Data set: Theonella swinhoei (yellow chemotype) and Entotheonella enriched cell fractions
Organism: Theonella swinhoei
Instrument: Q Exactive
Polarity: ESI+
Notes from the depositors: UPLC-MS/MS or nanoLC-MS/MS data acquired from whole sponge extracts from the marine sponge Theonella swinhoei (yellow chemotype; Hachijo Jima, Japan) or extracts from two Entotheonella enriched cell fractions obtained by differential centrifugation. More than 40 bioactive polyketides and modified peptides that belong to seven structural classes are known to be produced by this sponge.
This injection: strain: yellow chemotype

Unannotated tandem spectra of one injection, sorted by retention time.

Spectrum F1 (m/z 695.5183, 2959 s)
[149.0234,529],[157.0863,123],[157.1224,336],[159.1382,87],[167.0340,78],[171.1380,136],[175.1330,893],[176.1364,93],[184.0734,488],[185.0771,88],[187.0754,97],[191.0554,90],[227.2005,223],[233.1747,442],[255.2322,85],[264.2682,132],[278.2840,286],[282.2789,76],[291.2160,107],[301.1408,270],[307.2627,172],[389.2512,140],[413.2661,999],[447.2924,154],[493.2503,95],[505.3343,193],[523.4715,222],[524.4746,107],[549.3101,310],[550.3140,97],[563.3771,173],[605.3756,207],[606.3817,98],[621.4196,174],[661.4423,77],[679.4607,153]

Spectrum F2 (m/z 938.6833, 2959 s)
[133.0861,698],[133.1015,120],[135.1171,164],[147.1171,116],[149.0234,999],[149.1326,116],[157.1222,192],[167.0554,228],[173.0597,195],[175.1330,340],[177.1119,130],[221.9607,164],[223.0632,115],[225.0434,436],[227.2005,486],[239.0952,137],[239.9710,133],[255.2318,246],[264.2684,228],[278.2842,390],[285.0088,230],[299.0619,542],[300.0625,167],[307.2630,626],[309.1508,151],[309.2775,179],[355.0708,301],[358.1966,214],[359.0287,352],[418.9939,190],[474.3141,126],[500.3329,148],[530.3440,381],[531.3476,315],[548.3535,824],[549.3587,529]

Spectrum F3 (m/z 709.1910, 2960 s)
[149.0234,180],[157.1223,360],[159.1380,101],[162.0761,168],[175.1330,999],[176.1362,99],[180.0866,342],[184.0733,157],[222.0970,153],[227.2004,898],[228.2038,154],[233.1744,455],[234.1779,75],[255.2319,114],[264.2683,206],[278.2842,318],[279.2876,86],[282.2789,158],[291.2162,101],[299.2576,358],[300.2612,78],[307.2628,238],[313.2731,339],[314.2765,85],[359.0281,79],[362.1390,78],[457.2645,88],[535.4719,208],[536.4745,123],[537.4875,944],[538.4908,400],[539.4943,86],[672.5198,159],[673.5261,81],[690.5300,430],[691.5312,235]

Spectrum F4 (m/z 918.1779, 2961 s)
[133.0860,364],[133.1014,70],[135.1167,76],[147.1168,68],[149.0234,201],[157.1223,154],[167.0555,71],[173.0593,104],[175.0752,61],[175.1330,288],[177.1122,68],[199.1693,62],[225.0429,163],[227.2003,999],[233.1747,97],[259.1682,63],[264.2679,146],[278.2842,119],[285.0093,89],[299.0616,195],[307.2629,590],[308.2656,60],[309.2783,67],[323.2581,78],[355.0702,77],[359.0276,100],[367.1367,153],[368.1427,228],[369.1503,274],[399.1081,74],[415.1750,82],[416.1403,96],[471.2375,67],[732.5022,70],[856.3746,146],[857.3697,86]

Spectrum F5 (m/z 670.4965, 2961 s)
[149.0234,148],[157.1224,117],[167.0557,52],[175.1330,302],[199.1693,70],[223.0634,47],[225.0427,69],[227.2005,999],[233.1746,146],[239.0942,34],[264.2685,56],[278.2838,71],[279.2874,35],[283.2630,42],[285.0094,134],[286.0095,42],[290.2841,38],[291.2163,35],[299.0615,134],[300.0623,44],[307.2628,99],[355.0696,131],[356.0701,54],[357.0682,38],[359.0281,130],[360.0289,95],[361.0263,98],[447.2930,41],[520.3585,34],[548.3542,48],[549.3583,40],[574.4806,65],[590.5120,638],[591.5153,276],[592.5189,70],[621.4189,36]

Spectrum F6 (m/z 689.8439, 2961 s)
[149.0234,486],[157.1223,190],[159.1380,44],[167.0340,62],[175.1330,495],[176.1362,51],[184.0734,999],[197.1535,53],[227.2005,265],[233.1746,243],[264.0652,41],[264.2679,61],[268.2631,50],[278.2841,161],[280.2634,49],[282.2789,172],[283.2624,121],[290.2840,91],[291.2165,62],[299.0613,62],[301.0591,47],[301.1413,46],[307.2626,94],[309.2778,38],[357.0678,49],[362.1385,39],[389.2502,40],[413.2669,64],[447.2933,52],[505.3303,41],[563.3762,46],[590.5123,104],[591.5157,124],[592.5205,43],[621.4180,47],[679.4588,54]

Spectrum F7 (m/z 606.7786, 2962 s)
[133.0861,357],[149.0233,204],[157.1223,479],[159.1376,108],[169.0263,99],[171.1380,130],[173.0596,68],[175.0748,111],[175.1330,999],[176.1360,107],[191.1433,110],[217.1046,119],[225.0428,118],[227.2004,274],[228.2037,68],[233.1747,393],[239.0941,114],[251.1858,71],[264.0648,83],[266.9585,144],[285.0099,135],[291.2163,68],[299.0616,88],[307.2620,102],[309.2274,74],[309.2774,140],[355.0714,85],[359.0287,74],[362.1388,108],[389.2506,64],[439.2040,74],[495.2659,246],[496.2708,65],[530.3514,83],[548.3605,115],[563.3821,65]

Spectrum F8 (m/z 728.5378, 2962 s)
[157.1224,246],[167.0343,72],[175.1330,668],[184.0734,222],[195.0029,240],[195.1378,80],[219.1742,93],[223.0631,74],[225.0424,90],[227.2006,191],[233.1747,297],[238.2528,312],[255.2317,105],[264.2689,77],[265.1433,77],[278.2843,83],[285.0089,78],[299.0615,138],[299.2580,147],[307.2628,173],[311.2941,377],[312.2973,121],[313.2726,155],[340.3572,434],[355.0696,84],[359.0279,154],[418.9954,74],[505.3344,73],[520.3619,70],[532.5094,85],[534.2788,107],[537.4878,999],[538.4910,618],[539.4941,188],[561.5400,85],[563.3775,74]

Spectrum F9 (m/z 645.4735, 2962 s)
[135.1170,84],[149.0234,173],[157.1223,324],[159.1376,75],[171.1379,227],[175.1329,847],[176.1363,81],[191.1432,80],[227.2004,342],[233.1746,309],[255.2316,79],[264.0650,131],[264.2683,999],[265.2719,130],[276.2682,285],[278.2838,904],[279.2874,166],[290.2839,243],[291.2165,70],[291.2862,59],[304.0969,68],[307.2628,165],[309.2786,266],[362.1385,132],[376.2517,58],[389.2513,89],[413.2663,55],[447.2942,127],[449.3052,74],[479.2302,61],[505.3334,121],[535.2979,167],[563.3750,138],[591.3575,119],[621.4196,150],[622.4178,56]

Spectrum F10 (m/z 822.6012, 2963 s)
[115.0758,340],[117.0914,340],[119.0859,65],[123.1172,53],[133.0861,127],[149.0234,270],[150.0267,45],[157.1224,100],[167.0556,55],[171.1381,136],[175.1331,171],[184.0736,73],[199.1693,378],[225.0430,60],[226.9405,45],[227.2005,999],[233.1747,51],[255.2318,890],[283.2630,265],[285.0091,54],[299.0617,106],[299.2575,51],[300.0617,41],[307.2630,115],[309.2784,42],[311.2941,186],[313.2736,57],[325.2737,45],[352.1935,44],[355.0701,51],[359.0276,60],[361.0257,48],[413.2668,78],[451.1543,57],[465.1682,44],[590.5112,55]

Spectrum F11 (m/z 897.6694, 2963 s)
[133.0861,545],[133.1009,118],[135.1170,105],[149.0234,407],[157.1225,271],[167.0556,202],[173.0599,143],[175.1332,548],[177.1122,132],[195.0831,111],[199.1691,219],[219.1747,110],[225.0427,309],[227.2005,567],[233.1744,172],[239.0952,100],[255.2319,455],[264.2681,121],[278.2839,154],[283.2626,141],[285.0094,171],[299.0612,354],[300.0628,131],[307.2631,405],[309.2780,166],[313.2755,127],[323.2583,126],[355.0693,195],[358.1958,999],[359.0283,285],[359.1997,356],[360.0278,102],[361.0262,110],[418.9930,110],[679.4585,111],[795.5377,99]

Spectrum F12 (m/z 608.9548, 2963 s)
[169.0264,49],[171.1383,54],[175.1330,426],[177.1125,63],[217.1042,76],[221.0846,49],[225.0427,80],[227.2004,999],[233.1744,191],[238.2531,73],[239.0946,190],[264.0658,52],[266.9591,76],[268.2641,48],[282.2798,48],[283.2617,77],[285.0095,450],[286.0084,61],[291.2170,48],[299.0614,252],[307.2626,58],[309.2791,53],[355.0698,611],[356.0704,119],[359.0283,115],[362.1401,56],[418.9958,67],[447.2942,68],[495.2651,95],[499.2390,57],[505.3361,59],[530.3514,47],[548.3602,76],[563.3790,72],[591.5463,98],[593.5626,48]

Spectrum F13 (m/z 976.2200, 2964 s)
[135.1168,212],[149.0235,440],[149.1327,151],[157.1219,191],[167.0555,194],[173.0597,249],[175.0754,171],[175.1335,380],[177.1129,181],[184.0736,160],[219.1744,326],[225.0427,568],[227.2005,277],[233.1745,139],[238.2527,137],[239.0947,152],[259.1693,349],[264.2684,489],[278.2841,999],[285.0089,170],[299.0620,577],[307.2633,866],[308.2659,203],[309.2788,397],[323.2573,143],[355.0670,186],[359.0282,290],[457.1856,548],[458.1872,152],[513.2469,150],[569.3141,176],[585.3474,217],[587.4360,153],[595.2866,213],[636.2819,149],[696.3004,172]

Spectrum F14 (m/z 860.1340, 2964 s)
[119.0859,133],[121.1015,209],[123.1172,205],[133.0861,714],[133.1008,133],[135.1169,196],[149.0234,892],[157.1224,517],[167.0556,175],[173.0595,186],[175.1331,999],[177.1123,148],[199.1691,214],[219.1742,395],[223.0630,158],[225.0427,315],[227.2005,983],[228.2041,171],[233.1747,349],[264.2683,143],[278.2842,330],[285.0093,160],[299.0616,413],[301.1413,194],[307.2630,881],[308.2657,196],[329.1729,185],[355.0700,138],[359.0275,229],[413.2672,494],[414.2693,146],[469.3288,525],[470.3335,171],[537.4861,163],[690.5276,157],[708.5435,225]

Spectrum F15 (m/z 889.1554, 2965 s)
[123.1170,211],[133.0861,839],[133.1011,175],[135.1170,169],[147.1170,135],[149.0235,645],[149.1327,138],[157.1225,496],[167.0555,342],[173.0600,195],[175.0758,134],[175.1331,999],[177.1126,173],[184.0735,182],[219.1743,315],[225.0427,509],[227.1998,298],[233.1744,307],[239.0949,252],[264.2677,199],[278.2838,348],[285.0085,354],[299.0614,723],[300.0625,161],[307.2631,706],[308.2661,177],[309.2789,213],[323.2578,250],[355.0691,324],[359.0287,639],[393.2969,142],[482.4600,183],[763.6146,335],[764.6165,380],[765.6127,158],[887.6506,225]

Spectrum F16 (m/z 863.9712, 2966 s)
[184.0733,60],[199.1691,213],[219.1744,150],[223.0626,76],[225.0426,200],[227.2005,999],[228.2038,109],[233.1747,174],[237.0788,61],[238.2531,101],[241.2162,220],[255.2316,326],[264.2680,73],[269.2474,879],[270.2518,88],[278.2836,128],[283.2630,93],[285.0089,121],[291.2159,54],[299.0617,298],[299.2575,144],[300.0609,76],[307.2628,420],[308.2663,98],[309.2785,260],[313.2744,107],[323.2576,85],[355.0700,165],[359.0277,182],[360.0296,64],[418.9950,53],[537.4896,71],[548.3528,59],[563.3749,54],[679.4614,67],[737.5027,55]

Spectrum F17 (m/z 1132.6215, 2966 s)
[167.0818,170],[195.0758,175],[203.1065,206],[212.1029,879],[219.1488,147],[219.1739,147],[225.0429,203],[229.1287,153],[241.0826,206],[243.1088,332],[247.1439,179],[258.1082,686],[259.0911,425],[259.1689,999],[264.2679,203],[276.1185,320],[278.2835,252],[299.0616,226],[299.1708,162],[316.1661,309],[318.1802,157],[323.1336,164],[334.1765,205],[340.1613,486],[355.1240,283],[356.1071,161],[370.2086,207],[373.1332,152],[390.1621,181],[415.2329,194],[425.1678,150],[429.2520,198],[453.1626,180],[470.1882,203],[487.2146,641],[500.2801,158]

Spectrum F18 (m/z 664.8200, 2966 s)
[140.0012,10],[149.0235,16],[149.0450,12],[157.1223,45],[159.1379,10],[175.1329,95],[225.0426,18],[227.2003,60],[228.2035,10],[233.1746,46],[239.0947,13],[252.2686,18],[264.2684,379],[265.2718,73],[266.2839,18],[272.2582,14],[276.2686,13],[278.2840,999],[279.2874,235],[280.2915,22],[282.2780,10],[285.0082,20],[290.2838,12],[292.3004,20],[296.2941,12],[299.0613,12],[307.2641,14],[359.0281,101],[362.2367,17],[376.2513,36],[447.2930,11],[495.2647,16],[532.5079,31],[533.5103,13],[549.3622,13],[551.3267,12]

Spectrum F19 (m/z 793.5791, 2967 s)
[111.1173,30],[113.0602,165],[115.0758,465],[116.0789,31],[117.0914,537],[118.0947,35],[121.1015,39],[123.1171,48],[133.0861,129],[135.1171,32],[149.0235,198],[157.1224,140],[159.1379,38],[167.0341,30],[173.0594,29],[175.1331,298],[176.1362,36],[177.1124,31],[184.0735,57],[199.1694,200],[200.1728,114],[225.0430,32],[227.2006,999],[228.2041,132],[233.1747,109],[255.2319,982],[256.2354,128],[278.2844,48],[294.2789,37],[299.0604,35],[307.2629,125],[309.2788,127],[310.2822,111],[311.2870,52],[313.2724,38],[534.5243,41]

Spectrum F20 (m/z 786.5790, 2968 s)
[175.1331,175],[184.0736,52],[199.1694,130],[203.1431,72],[219.1744,999],[220.1777,246],[221.1808,23],[223.0632,37],[225.0426,41],[227.2006,105],[228.2039,22],[233.1748,90],[255.2319,24],[264.2682,24],[278.2845,20],[299.0619,43],[307.2629,102],[308.2663,23],[309.2787,129],[355.0686,20],[357.2104,24],[359.0282,35],[389.2506,20],[393.2981,56],[394.3001,57],[413.2669,29],[414.2687,38],[505.3347,20],[537.4882,41],[563.3769,21],[621.4168,20],[679.4589,20],[705.5765,35],[706.5804,20],[737.5056,21],[786.5775,435]

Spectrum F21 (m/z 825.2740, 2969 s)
[171.1381,697],[172.1413,78],[173.0600,26],[175.1331,205],[177.1125,25],[184.0735,53],[199.1693,235],[200.1729,35],[225.0427,36],[226.9402,25],[227.2006,987],[228.2039,181],[233.1745,92],[255.2318,969],[256.2352,187],[278.2837,44],[283.2630,245],[284.2662,60],[284.9674,22],[299.0617,38],[299.2579,62],[302.9781,31],[307.2633,138],[308.2661,34],[309.2784,31],[311.2943,999],[312.2976,248],[313.2713,72],[413.2664,50],[435.3689,24],[451.1546,27],[465.1706,27],[469.1646,23],[537.4879,100],[538.4905,36],[566.5530,25]

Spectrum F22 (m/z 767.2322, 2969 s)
[159.1383,18],[167.0342,18],[171.1381,16],[175.1331,164],[177.1125,15],[184.0735,60],[185.0809,26],[199.1693,70],[200.1726,33],[225.1851,20],[227.2006,999],[228.2040,212],[229.2067,27],[233.1746,72],[253.2160,20],[255.2318,980],[256.2351,238],[257.2384,37],[264.2682,49],[278.2840,164],[279.2871,21],[283.2624,51],[284.2666,48],[285.2693,16],[290.2844,20],[299.0623,17],[299.2572,17],[307.2626,63],[313.2733,19],[342.2997,49],[343.3027,36],[344.3066,19],[413.2667,21],[537.4882,67],[538.4898,18],[546.5219,16]

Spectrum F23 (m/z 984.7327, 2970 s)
[149.0236,303],[149.0451,160],[157.1221,209],[167.0556,424],[173.0597,198],[175.1332,424],[177.1123,146],[184.0734,165],[219.1742,234],[223.0635,160],[225.0431,631],[226.0425,169],[227.2003,158],[233.1749,153],[238.2527,154],[239.0951,254],[259.1695,425],[264.2686,388],[278.2841,513],[279.2877,133],[285.0092,459],[286.0093,139],[299.0614,999],[300.0621,308],[301.0594,165],[307.2631,561],[344.9758,161],[355.0698,448],[356.0695,153],[359.0283,597],[360.0282,235],[361.0269,145],[418.9951,336],[465.2548,142],[537.4828,166],[795.5421,147]

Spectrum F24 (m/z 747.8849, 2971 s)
[157.1224,395],[167.0338,110],[167.0556,111],[175.1330,999],[184.0734,684],[225.0426,190],[227.2004,839],[233.1746,494],[241.1795,122],[255.2318,527],[269.2108,192],[278.2840,160],[285.0087,212],[286.0094,121],[287.0068,135],[299.0615,280],[300.0620,130],[301.0597,164],[307.2631,338],[328.2844,362],[342.3005,193],[355.0701,225],[356.0700,150],[357.0681,249],[359.0283,315],[360.0288,217],[361.0262,361],[362.0271,121],[413.2656,124],[447.2910,110],[505.3341,142],[561.4868,139],[563.3770,133],[621.4191,130],[679.4591,132],[737.5012,123]

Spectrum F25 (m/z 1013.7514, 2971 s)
[149.0235,70],[167.0553,55],[173.0600,54],[175.1330,87],[184.0735,42],[219.1740,38],[225.0424,116],[227.1999,71],[239.0944,46],[255.2317,999],[256.2350,233],[257.2368,41],[264.2684,128],[270.2789,411],[271.2823,87],[278.2844,152],[282.2790,472],[283.2860,85],[285.0113,47],[299.0612,127],[300.0616,42],[307.2629,85],[338.3064,45],[355.0685,49],[359.0286,69],[418.9947,36],[495.2658,96],[504.5139,97],[532.5071,38],[537.4883,39],[551.3288,65],[604.5253,41],[605.5610,349],[606.5655,142],[623.5728,167],[624.5748,100]

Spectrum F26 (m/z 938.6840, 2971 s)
[133.0860,999],[133.1017,142],[135.1171,172],[149.0234,897],[157.1223,207],[167.0555,311],[173.0596,253],[175.0756,176],[175.1331,369],[177.1122,216],[184.0733,218],[195.0815,152],[219.1741,237],[225.0425,580],[227.2005,720],[238.2524,146],[239.0927,240],[251.0463,154],[255.2319,243],[264.2686,298],[278.2839,459],[285.0102,242],[299.0614,650],[300.0622,178],[307.2624,858],[308.2672,192],[309.2787,184],[323.2573,148],[355.0710,276],[359.0281,385],[418.9964,214],[530.3467,284],[531.3500,312],[537.4893,143],[548.3544,594],[549.3596,381]

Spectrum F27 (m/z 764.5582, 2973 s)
[107.0857,18],[108.0862,33],[109.1015,44],[113.0600,96],[115.0756,243],[117.0913,297],[118.0944,19],[121.1015,20],[123.1172,19],[130.1595,22],[133.0859,87],[135.1168,20],[149.0233,160],[157.1224,68],[167.0340,22],[175.1330,100],[184.0733,100],[199.1692,326],[200.1725,52],[227.2004,999],[228.2036,135],[233.1744,28],[238.2528,41],[252.2686,25],[255.2316,979],[256.2354,158],[256.2627,22],[257.2383,17],[278.2841,34],[283.2628,320],[284.2661,73],[307.2617,41],[328.2840,58],[329.2874,33],[342.2999,427],[343.3033,111]

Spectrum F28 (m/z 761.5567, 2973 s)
[157.1223,37],[169.9899,31],[175.1330,96],[184.0733,80],[199.1693,283],[225.0431,29],[227.2005,999],[228.2039,58],[233.1746,42],[238.2528,39],[252.2685,22],[255.2317,889],[256.2347,30],[256.2635,21],[283.2629,376],[285.0095,23],[299.0615,47],[307.2627,59],[326.1776,28],[328.2843,255],[329.2875,55],[342.3000,563],[351.1923,46],[352.1934,31],[353.2014,34],[355.0704,24],[359.0289,31],[365.2090,27],[366.2094,26],[367.2196,22],[393.2975,28],[573.4280,25],[574.4312,21],[575.4334,27],[591.5445,42],[759.5326,24]

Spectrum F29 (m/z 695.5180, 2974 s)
[149.0233,153],[150.0266,31],[157.0860,31],[157.1223,89],[159.1379,19],[167.0337,21],[171.1378,41],[175.1329,249],[176.1363,24],[184.0733,999],[185.0769,182],[186.0775,32],[227.2004,60],[233.1743,125],[234.1785,24],[255.2323,23],[259.2419,17],[264.2682,51],[278.2838,128],[279.2869,24],[282.2788,22],[291.2160,29],[301.1405,95],[307.2628,39],[309.2788,22],[367.2681,24],[389.2523,38],[413.2660,352],[447.2916,42],[505.3342,43],[511.2626,39],[523.4724,31],[563.3778,48],[567.3251,20],[621.4191,43],[679.4609,38]

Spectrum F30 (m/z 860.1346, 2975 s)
[119.0859,23],[121.1015,37],[123.1171,45],[133.0861,108],[133.1010,25],[135.1169,32],[137.1327,21],[147.1171,20],[149.0235,130],[149.1327,21],[157.1224,74],[167.0557,29],[173.0597,30],[175.1331,144],[184.0733,25],[219.1745,106],[223.0631,27],[225.0426,54],[227.2005,999],[228.2040,177],[233.1743,50],[255.2322,20],[264.2687,30],[278.2844,49],[285.0092,22],[299.0616,67],[301.1398,20],[307.2629,349],[308.2664,94],[309.2739,23],[355.0702,22],[359.0278,30],[413.2664,56],[469.3292,50],[537.4874,23],[795.5419,20]

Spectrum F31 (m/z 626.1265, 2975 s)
[133.0860,58],[149.0233,233],[157.1224,110],[175.1330,246],[223.0638,104],[225.0428,68],[227.2004,999],[233.1744,105],[264.2681,89],[270.2788,174],[271.2823,120],[278.2842,127],[282.2791,185],[283.2847,119],[285.0095,209],[299.0617,156],[355.0696,255],[356.0701,61],[359.0282,113],[375.1953,104],[431.2577,384],[432.2614,132],[449.3052,129],[461.3046,512],[462.3080,164],[471.3253,79],[487.3198,143],[505.5171,51],[515.3148,54],[527.3889,201],[528.3927,79],[543.3843,81],[571.3786,203],[572.3804,75],[606.5646,137],[607.5662,54]

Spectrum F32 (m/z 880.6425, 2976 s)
[123.1171,67],[133.0861,261],[135.1167,54],[149.0234,171],[157.1223,116],[167.0545,82],[175.1332,166],[184.0736,69],[195.0837,83],[199.1691,54],[213.1849,54],[219.1741,79],[225.0428,124],[227.2005,999],[228.2041,247],[233.1740,55],[255.2317,105],[264.2687,54],[269.2475,312],[278.2843,98],[283.2630,233],[285.0098,75],[299.0616,175],[299.2583,56],[307.2628,304],[308.2662,133],[309.2758,80],[313.2735,86],[343.1732,67],[355.0692,81],[358.1957,422],[359.0279,95],[359.1995,115],[381.1207,54],[416.1461,74],[537.4879,67]

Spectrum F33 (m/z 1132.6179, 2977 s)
[167.0814,142],[184.0735,170],[195.0771,162],[203.1063,197],[212.1030,831],[219.1741,214],[225.0429,178],[229.1300,136],[241.0811,145],[243.1086,309],[247.1441,203],[258.1083,659],[259.0915,441],[259.1688,999],[264.2687,170],[276.1188,290],[278.2839,262],[299.0621,210],[299.1719,133],[316.1653,302],[323.1349,174],[334.1762,212],[340.1611,477],[355.1235,276],[356.1059,145],[370.2099,161],[373.1350,164],[390.1611,182],[415.2340,166],[425.1680,145],[429.2471,184],[453.1600,190],[470.1870,164],[487.2143,598],[488.2154,178],[500.2845,163]

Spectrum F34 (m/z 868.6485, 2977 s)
[121.1016,107],[123.1170,116],[133.0860,540],[149.0234,999],[157.1224,345],[167.0341,136],[167.0555,98],[171.1376,120],[173.0600,128],[175.1330,670],[177.1127,93],[184.0733,157],[199.1688,101],[219.1737,96],[225.0426,182],[227.2005,989],[228.2039,150],[233.1746,274],[255.2318,755],[256.2357,125],[264.2683,103],[278.2834,162],[283.2630,131],[285.0088,89],[299.0617,257],[307.2628,376],[308.2664,102],[311.2935,174],[342.2996,97],[358.1959,239],[359.0276,98],[447.2917,92],[563.3811,94],[679.4620,123],[737.5034,135],[853.5836,99]

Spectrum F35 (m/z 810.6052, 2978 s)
[113.0601,208],[115.0757,467],[117.0913,552],[118.0947,46],[121.1014,55],[123.1172,57],[127.1120,66],[133.0861,192],[135.1168,42],[149.0234,325],[157.1224,179],[159.1380,46],[171.1380,185],[172.1413,49],[175.1330,373],[184.0735,93],[199.1693,159],[200.1728,57],[227.2005,999],[228.2040,179],[233.1746,159],[255.2318,919],[256.2352,222],[278.2839,73],[283.2627,51],[299.0623,46],[299.2577,57],[307.2630,141],[309.2782,91],[310.2815,72],[311.2575,51],[311.2937,178],[312.2971,132],[313.2727,121],[451.1525,52],[482.1751,48]

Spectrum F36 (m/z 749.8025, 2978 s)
[225.0428,56],[225.1851,65],[227.2005,999],[228.2039,88],[233.1746,433],[234.1777,45],[241.1799,97],[251.1836,50],[253.2164,73],[255.2318,664],[256.2356,77],[264.2683,73],[269.2108,147],[278.2836,132],[283.2630,77],[291.2159,95],[299.0615,61],[307.2628,331],[308.2668,61],[309.2273,55],[313.2732,76],[323.2571,72],[328.2844,174],[342.2994,79],[355.0694,65],[357.0677,60],[359.0276,53],[360.0301,47],[361.0261,79],[367.2689,49],[413.2661,149],[537.4863,62],[561.4882,169],[562.4899,76],[563.5014,67],[582.4852,49]

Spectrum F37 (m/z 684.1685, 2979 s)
[149.0235,695],[157.1224,410],[159.1381,90],[167.0342,81],[167.0557,107],[175.1330,999],[176.1362,97],[223.0635,166],[225.0429,228],[227.2005,208],[233.1748,410],[239.0949,87],[255.2319,147],[264.0653,84],[264.2682,183],[270.2787,76],[278.2841,287],[279.2876,100],[285.0095,356],[291.2163,87],[299.0616,444],[307.2628,154],[342.3000,82],[355.0699,477],[359.0283,539],[360.0285,131],[447.2921,78],[505.3342,98],[563.3770,85],[588.4955,140],[602.5124,381],[603.5144,210],[604.5275,771],[605.5310,326],[621.4179,93],[679.4597,115]

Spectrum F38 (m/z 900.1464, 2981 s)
[133.0862,932],[135.1171,175],[149.0235,977],[157.1225,246],[173.0596,258],[175.1331,406],[177.0890,163],[184.0735,417],[195.0839,289],[219.1745,999],[225.0428,450],[227.2005,844],[233.1743,159],[259.1689,165],[264.2684,211],[278.2840,268],[283.2628,535],[285.0095,178],[299.0616,515],[299.2581,360],[305.8982,166],[306.9050,223],[307.2632,866],[308.2666,250],[323.9092,261],[359.0287,280],[361.9265,171],[416.1451,187],[505.3331,240],[537.4871,182],[563.3729,235],[621.4201,177],[679.4595,223],[737.5037,264],[795.5457,198],[853.5884,167]

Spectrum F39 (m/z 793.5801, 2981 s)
[113.0602,311],[115.0758,912],[116.0788,64],[117.0914,999],[118.0946,81],[121.1016,70],[123.1171,77],[133.0861,281],[135.1170,60],[149.0235,366],[157.1224,298],[159.1379,54],[169.9899,61],[173.0595,60],[175.1331,557],[176.1364,59],[184.0735,130],[199.1690,83],[225.0430,66],[227.2006,721],[228.2040,96],[233.1746,212],[255.2319,527],[256.2355,74],[264.2678,52],[278.2841,99],[294.2789,54],[299.0622,77],[307.2630,216],[309.2785,76],[313.2736,62],[366.2096,60],[505.3358,50],[621.4155,58],[679.4617,62],[737.5010,72]

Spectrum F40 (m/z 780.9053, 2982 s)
[167.0339,30],[175.1331,119],[184.0734,42],[199.1693,190],[200.1729,29],[203.1431,13],[219.1744,53],[225.0428,12],[227.2006,990],[228.2039,167],[229.2063,16],[233.1746,58],[252.2685,16],[253.2722,12],[255.2318,999],[256.2350,196],[257.2383,18],[264.2682,16],[270.2789,16],[278.2841,34],[283.2630,243],[284.2664,54],[291.2160,13],[299.0616,19],[301.0587,12],[301.1407,21],[307.2630,45],[355.0700,14],[357.0676,16],[359.0273,13],[361.0258,14],[393.2972,200],[413.2664,98],[522.5245,86],[523.5286,23],[537.4882,28]
